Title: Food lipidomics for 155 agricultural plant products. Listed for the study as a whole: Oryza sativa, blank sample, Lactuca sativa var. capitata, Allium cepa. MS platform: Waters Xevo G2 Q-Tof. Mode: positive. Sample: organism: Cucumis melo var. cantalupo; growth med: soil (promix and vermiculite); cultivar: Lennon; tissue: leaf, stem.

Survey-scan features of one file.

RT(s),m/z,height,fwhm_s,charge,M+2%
589,301.214,6.0e2,10,-,-
590,1137.956,4.1e2,3,-,-
590,688.489,6.4e2,2,-,-
590,984.901,4.9e2,4,-,-
590,427.372,4.2e2,4,-,-
590,114.093,6.0e2,5,-,-
591,279.160,4.7e2,3,-,-
591,285.220,3.6e2,3,-,-
591,944.885,3.4e2,3,-,-
591,712.495,5.4e2,4,-,-
591,1024.930,4.6e2,3,-,-
591,207.155,4.1e2,3,-,-
591,982.917,3.8e2,4,-,-
591,932.852,3.6e2,3,1,-
592,871.562,1.0e3,3,-,-
592,151.124,7.8e2,6,-,-
592,536.444,7.1e2,7,-,-
592,392.286,6.0e2,2,-,-
592,892.551,4.4e2,3,-,-
592,338.354,4.1e2,2,-,-
592,207.164,3.8e2,10,-,-
592,768.739,3.3e2,3,-,-
592,690.499,5.5e2,3,1,-
592,713.974,3.5e2,3,-,-
592,768.750,3.4e2,4,-,-
592,149.926,7.1e2,2,-,-
592,982.876,6.1e2,2,-,-
592,906.861,5.7e2,2,-,-
592,450.361,4.7e2,3,-,-
592,895.540,4.3e2,6,-,-
592,716.521,4.2e2,2,-,-
592,944.865,3.4e2,2,1,-
593,871.572,9.7e2,5,-,-
593,139.122,6.9e2,2,-,-
593,553.433,3.5e2,2,-,-
593,1061.900,6.3e2,2,-,-
593,714.502,6.0e2,3,1,-
593,850.779,4.3e2,2,-,-
593,338.343,3.8e2,3,-,-
593,142.120,3.6e2,1,-,-
